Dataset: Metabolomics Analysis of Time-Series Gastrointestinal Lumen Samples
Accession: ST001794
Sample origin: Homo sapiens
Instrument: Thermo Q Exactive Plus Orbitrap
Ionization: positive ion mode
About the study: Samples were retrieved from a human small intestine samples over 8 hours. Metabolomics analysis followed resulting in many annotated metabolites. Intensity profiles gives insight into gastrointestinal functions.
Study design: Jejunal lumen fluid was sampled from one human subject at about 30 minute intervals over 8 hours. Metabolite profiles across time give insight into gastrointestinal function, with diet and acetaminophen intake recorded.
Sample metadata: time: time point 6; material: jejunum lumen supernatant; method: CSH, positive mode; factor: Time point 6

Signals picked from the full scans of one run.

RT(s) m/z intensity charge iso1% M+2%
660 458.4217 9.2e4 - - -
660 381.2995 9.0e4 - - -
661 198.1968 1.3e5 - - -
661 132.1389 1.0e5 - - -
661 360.3252 9.2e4 - - -
661 744.8540 2.0e5 - - -
661 478.8455 1.5e5 - - -
661 159.0272 1.3e5 - - -
661 449.1553 1.1e5 - - -
661 336.2311 8.3e4 - - -
662 181.1705 1.2e5 - - -
662 160.0317 1.1e5 - - -
662 198.9576 1.0e5 - - -
662 214.1129 1.9e5 - - -
662 252.2331 9.9e4 - - -
663 140.9979 1.2e5 - - -
663 196.1599 1.6e5 - - -
663 158.0199 1.6e5 - - -
663 210.0592 1.5e5 - - -
663 546.8335 1.3e5 - - -
663 196.1624 1.2e5 - - -
663 155.1549 1.1e5 - - -
663 187.1270 1.1e5 - - -
663 166.1596 1.0e5 - - -
664 466.8870 1.7e5 - - -
664 234.1160 9.2e4 - - -
664 803.5468 5.2e5 1 70 -
664 334.2366 2.1e5 - - -
664 469.3306 1.7e5 - - -
664 378.2995 1.4e5 - - -
664 278.8944 1.2e5 - - -
665 608.8792 5.4e5 - - -
665 854.8314 1.2e5 - - -
665 257.1692 1.0e5 - - -
665 215.0356 9.3e4 - - -
666 196.1808 1.7e5 - - -
666 284.9114 1.5e5 - - -
666 198.1970 1.4e5 - - -
666 214.1095 3.7e5 - - -
666 187.0582 2.5e5 - - -
666 422.3281 1.3e5 - - -
666 802.8137 9.3e4 - - -
667 1265.0692 3.0e5 - - -
667 156.1390 9.9e4 - - -
667 868.8304 2.8e5 - - -
667 214.1167 1.5e5 - - -
668 899.8749 2.6e5 - - -
668 213.2282 1.8e5 - - -
668 952.9254 9.6e4 - - -
669 925.8996 3.3e5 - - -
669 955.9380 3.0e5 - - -
669 873.7852 2.8e5 - - -
669 896.8498 2.8e5 - - -
669 196.1598 1.8e5 - - -
669 152.0712 1.1e5 - - -
669 228.1971 9.5e4 - - -
670 130.1618 2.3e5 - - -
670 1266.0715 2.2e5 - - -
670 159.0272 1.8e5 - - -
671 466.8866 1.5e5 - - -
672 588.8217 1.2e5 - - -
672 121.0289 8.5e4 - - -
673 214.0303 5.3e5 - - -
673 197.1682 1.0e5 - - -
673 198.2367 9.8e4 - - -
673 199.1824 8.8e4 - - -
673 228.2334 1.0e5 - - -
673 157.9908 9.6e4 - - -
673 360.3251 9.4e4 - - -
674 214.0643 1.5e5 - - -
674 232.1151 1.2e5 - - -
674 196.1807 1.5e5 - - -
674 196.2199 1.1e5 - - -
674 214.1203 1.1e5 - - -
674 1051.8705 9.8e4 - - -
674 140.0687 9.0e4 - - -
675 214.0713 3.3e5 - - -
675 359.3282 1.1e5 - - -
675 238.0686 9.6e4 - - -
675 304.2623 1.9e5 - - -
675 857.7599 1.8e5 1 51 -
675 196.1594 1.4e5 - - -
675 558.8591 9.6e4 - - -
676 451.3629 9.9e4 - - -
676 469.3306 1.4e5 - - -
676 339.3466 1.3e5 - - -
676 140.9978 1.1e5 - - -
676 213.1919 1.0e5 - - -
676 217.0987 9.2e4 - - -
677 214.0610 1.6e5 - - -
677 215.1058 1.4e5 - - -
678 138.0920 1.3e5 - - -
678 264.9298 1.0e5 - - -
679 215.1499 8.9e4 - - -
680 321.2608 1.4e5 - - -
680 530.8626 2.5e5 - - -
680 214.0665 2.3e5 - - -
680 626.3511 1.0e5 - - -
680 379.9180 9.5e4 - - -
681 173.0792 2.0e5 - - -
681 140.9977 1.4e5 - - -
681 198.1968 1.3e5 - - -
681 319.2451 1.0e5 - - -
681 214.1232 1.1e5 - - -
681 217.1056 2.4e5 - - -
681 776.8136 1.2e5 - - -
681 363.9313 9.5e4 - - -
682 158.0353 1.6e5 - - -
682 352.2475 1.3e5 - - -
682 750.7960 9.3e4 - - -
683 214.1197 1.1e5 - - -
684 227.9560 1.4e5 - - -
684 196.1622 9.8e4 - - -
684 186.0545 8.5e4 - - -
684 220.0518 1.6e5 - - -
684 447.9058 1.2e5 - - -
684 634.8785 1.0e5 - - -
685 252.0467 1.8e5 - - -
685 198.1961 1.3e5 - - -
685 214.0680 1.2e5 - - -
685 130.1653 1.2e5 - - -
685 718.8552 1.2e5 - - -
685 218.1522 1.2e5 - - -
685 196.1213 9.9e4 - - -
685 422.3280 1.8e5 - - -
685 196.1600 1.5e5 - - -
685 338.2680 9.3e4 - - -
686 220.1681 1.0e5 - - -
686 213.2289 2.2e5 - - -
686 214.9573 2.2e5 - - -
686 278.8943 1.1e5 - - -
686 480.8422 1.1e5 - - -
687 158.9647 4.7e5 - - -
687 729.6455 2.7e5 - - -
687 481.3998 1.0e5 - - -
687 284.9113 1.9e5 - - -
687 534.4534 1.9e5 - - -
687 341.3177 1.4e5 - - -
687 214.0617 1.1e5 - - -
688 161.0074 9.9e4 - - -
688 140.9978 8.8e4 - - -
688 315.2112 2.6e5 - - -
688 422.8836 2.0e5 - - -
688 215.1058 1.4e5 - - -
688 548.4691 1.4e5 - - -
688 339.3462 1.3e5 - - -
688 458.4219 1.2e5 - - -
688 792.7607 9.8e4 - - -
689 436.3279 2.7e5 1 22 -
689 214.0678 2.3e5 - - -
689 466.8867 1.3e5 - - -
689 1432.2878 5.1e5 1 120 78
689 743.6132 4.5e5 1 48 -
689 750.7154 3.0e5 1 68 -
689 213.2290 1.9e5 - - -
689 1118.9200 1.6e5 - - -
689 1427.3316 1.2e5 1 113 -
689 694.8346 1.1e5 - - -
689 940.7229 1.1e5 - - -
690 498.9030 3.6e5 - - -
690 243.9426 1.5e5 - - -
690 600.8478 1.2e5 - - -
690 451.3628 1.1e5 - - -
690 294.9401 4.2e5 - - -
691 1117.9169 2.3e5 - - -
691 196.1598 1.4e5 - - -
691 122.0969 1.0e5 - - -
691 228.2336 1.0e5 - - -
691 239.1495 9.9e4 - - -
691 854.8303 1.1e5 - - -
692 214.1128 1.7e5 - - -
692 506.4221 9.2e4 - - -
692 702.8658 1.9e5 - - -
692 196.1810 1.6e5 - - -
692 490.8715 1.5e5 - - -
692 369.3505 1.1e5 - - -
692 187.1269 9.0e4 - - -
693 173.0791 2.4e5 - - -
693 210.0591 1.8e5 - - -
693 462.8746 1.3e5 - - -
693 312.2546 1.1e5 - - -
693 196.1189 9.7e4 - - -
693 142.0043 4.6e5 - - -
693 626.3507 1.4e5 - - -
693 398.8988 9.4e4 - - -
694 158.1910 2.2e5 - - -
694 215.1058 1.5e5 - - -
694 164.1369 1.0e5 - - -
694 488.8743 4.6e5 - - -
694 214.1234 1.4e5 - - -
694 140.9979 1.3e5 - - -
694 214.0607 1.1e5 - - -
694 214.0544 1.1e5 - - -
695 213.2285 1.9e5 - - -
695 352.2473 1.4e5 - - -
695 213.1918 1.1e5 - - -
695 238.0685 1.0e5 - - -
695 130.1539 9.6e4 - - -
695 198.1354 9.3e4 - - -
696 252.0467 2.3e5 - - -
696 354.8959 1.7e5 - - -
696 181.1704 1.2e5 - - -
696 676.8665 3.3e5 - - -
696 410.8576 1.6e5 - - -
696 278.2491 1.1e5 - - -
696 372.3204 1.0e5 - - -
696 228.1971 9.1e4 - - -
697 130.1617 2.5e5 - - -
697 880.8371 1.9e5 - - -
697 304.2622 1.7e5 - - -
697 198.1966 1.3e5 - - -
697 157.0841 9.6e4 - - -
697 473.9068 8.8e4 - - -
697 718.8540 1.3e5 - - -
697 360.3249 1.0e5 - - -
697 381.2992 9.8e4 - - -
698 885.7917 1.0e5 - - -
698 158.0649 9.7e4 - - -
698 744.8542 1.9e5 - - -
698 227.2072 1.7e5 - - -
698 431.9186 1.1e5 - - -
698 170.0276 9.4e4 - - -
698 284.2787 8.6e4 - - -
699 187.0624 4.0e5 - - -
699 213.2294 2.0e5 - - -
699 200.1927 1.7e5 - - -
699 214.0643 1.6e5 - - -
699 178.1345 1.5e5 - - -
700 430.2451 2.7e5 - - -
700 372.0479 1.4e5 - - -
700 838.8412 8.7e4 - - -
700 481.2552 9.9e4 - - -
700 234.1160 9.6e4 - - -
701 803.5465 3.5e5 1 65 -
701 624.8504 1.2e5 - - -
701 196.1200 1.0e5 - - -
701 489.8943 1.0e5 - - -
701 196.2222 9.2e4 - - -
701 218.9207 3.2e5 - - -
701 334.2365 2.2e5 - - -
701 170.1181 1.3e5 - - -
701 138.0919 1.2e5 - - -
702 239.2255 3.6e5 - - -
702 598.8503 3.5e5 - - -
702 556.8621 2.6e5 - - -
702 130.1617 2.4e5 - - -
702 258.1508 1.8e5 - - -
702 158.0199 1.5e5 - - -
702 342.8700 1.4e5 - - -
702 214.1198 1.3e5 - - -
702 488.9577 9.4e4 - - -
702 410.8577 1.9e5 - - -
702 760.8252 1.6e5 - - -
702 682.8088 1.2e5 - - -
702 750.7964 8.5e4 - - -
703 692.8372 2.2e5 - - -
703 548.4696 1.7e5 - - -
703 734.8269 1.2e5 - - -
703 378.2993 1.2e5 - - -
703 346.8819 1.2e5 - - -
703 450.3426 1.1e5 - - -
703 776.8134 1.0e5 - - -
703 228.2336 9.6e4 - - -
703 198.2372 9.3e4 - - -
703 123.0994 8.5e4 - - -
703 588.8212 1.2e5 - - -
703 188.1288 1.1e5 - - -
704 214.1165 2.4e5 - - -
704 478.8454 1.9e5 - - -
704 1120.9363 1.9e5 - - -
704 152.1440 1.0e5 - - -
704 218.0852 1.8e5 - - -
704 196.1810 1.7e5 - - -
704 160.0151 1.2e5 - - -
704 844.8011 1.1e5 - - -
704 214.0539 8.9e4 - - -
704 566.8908 1.7e5 - - -
704 215.1056 1.3e5 - - -
704 228.1970 9.6e4 - - -
705 745.6288 4.5e5 1 40 -
705 1119.9335 2.3e5 - - -
705 399.3961 1.9e5 - - -
705 339.3467 1.5e5 - - -
705 480.8425 1.3e5 - - -
705 278.8943 1.1e5 - - -
706 352.8990 4.7e5 - - -
706 458.4222 1.7e5 - - -
706 257.1691 1.3e5 - - -
706 152.0712 1.2e5 - - -
706 196.1204 1.0e5 - - -
706 535.4572 9.7e4 - - -
706 214.1163 2.0e5 - - -
706 192.1392 1.9e5 - - -
706 379.9180 1.1e5 - - -
706 130.1325 1.1e5 - - -
707 450.3594 2.9e5 - - -
707 180.1025 1.4e5 - - -
707 401.3752 1.1e5 - - -
707 198.9574 1.1e5 - - -
707 350.2553 1.5e5 - - -
707 280.1636 1.1e5 - - -
708 214.0714 4.8e5 - - -
708 397.3803 3.5e5 - - -
708 283.2838 2.1e5 - - -
708 371.3171 4.1e5 - - -
708 478.3722 1.6e5 - - -
708 159.6998 8.8e4 - - -
709 163.1487 2.2e5 - - -
709 313.2901 5.1e5 - - -
709 751.7121 4.8e5 - - -
709 217.1957 4.1e5 - - -
709 273.2587 4.1e5 - - -
709 131.0860 3.3e5 - - -
709 386.3800 3.2e5 - - -
709 145.1017 2.9e5 - - -
709 738.7109 2.7e5 - - -
709 724.3382 2.5e5 - - -
709 750.7146 2.4e5 - - -
709 299.2745 2.2e5 - - -
709 167.0347 2.1e5 - - -
709 271.2429 2.1e5 - - -
709 245.2275 2.0e5 - - -
709 725.0443 1.9e5 - - -
709 197.1682 1.3e5 - - -
709 233.2273 5.4e5 - - -
709 189.1644 5.3e5 - - -
709 133.1016 4.9e5 - - -
709 229.1960 4.8e5 - - -
709 181.4273 4.4e5 - - -
709 215.1802 4.3e5 - - -
709 358.0850 3.9e5 - - -
709 247.2432 3.8e5 - - -
709 285.2587 3.7e5 - - -
709 725.7784 3.6e5 - - -
709 159.1531 3.6e5 - - -
709 370.4846 2.9e5 - - -
709 737.6982 2.7e5 - - -
709 357.8343 2.7e5 - - -
709 159.0416 2.5e5 - - -
709 159.1173 1.6e5 - - -
709 158.0636 1.0e5 - - -
710 142.9968 3.9e5 - - -
710 205.1959 2.8e5 - - -
710 140.9978 1.6e5 - - -
710 193.1958 1.2e5 - - -
710 236.1685 4.5e5 - - -
710 201.1644 4.1e5 - - -
710 128.0624 1.2e5 - - -
710 725.3453 1.1e5 - - -
710 217.1056 1.0e5 - - -
710 261.2592 9.5e4 - - -
711 232.1150 1.4e5 - - -
711 372.3207 9.1e4 - - -
712 384.3685 1.1e5 - - -
712 234.1160 8.2e4 - - -
713 214.1129 2.0e5 - - -
713 288.9232 2.5e5 - - -
713 252.2330 1.5e5 - - -
714 196.1596 1.7e5 - - -
714 1119.9318 1.3e5 - - -
715 372.0476 1.4e5 - - -
715 220.9351 1.1e5 - - -
715 438.3500 2.3e5 - - -
715 356.9104 1.2e5 - - -
715 215.0371 1.2e5 - - -
716 429.2416 5.0e5 - - -
716 318.2416 3.0e5 - - -
716 214.9577 1.9e5 - - -
716 692.8372 1.8e5 - - -
716 128.9539 1.2e5 - - -
716 388.3434 1.1e5 - - -
716 320.2573 4.7e5 - - -
716 608.8790 3.7e5 - - -
716 138.1282 1.9e5 - - -
716 743.6693 1.6e5 - - -
716 334.2365 1.6e5 - - -
716 803.5457 1.5e5 1 69 -
716 776.8135 1.3e5 - - -
716 469.3304 1.1e5 - - -
716 666.8378 1.1e5 - - -
716 450.3425 1.1e5 - - -
716 694.8338 1.0e5 - - -
717 214.1162 1.7e5 - - -
717 192.1390 1.7e5 - - -
717 160.0317 1.4e5 - - -
717 252.0467 1.1e5 - - -
717 614.8210 1.1e5 - - -
717 214.0679 2.1e5 - - -
717 302.1417 1.2e5 - - -
717 732.6738 1.2e5 - - -
717 198.1775 3.0e5 - - -
717 220.0518 1.5e5 - - -
717 566.8906 1.4e5 - - -
717 130.1539 9.0e4 - - -
718 180.1602 1.4e5 - - -
718 187.0582 2.0e5 - - -
718 462.8746 1.3e5 - - -
718 744.8534 1.1e5 - - -
718 170.0276 1.0e5 - - -
719 151.0971 1.3e5 - - -
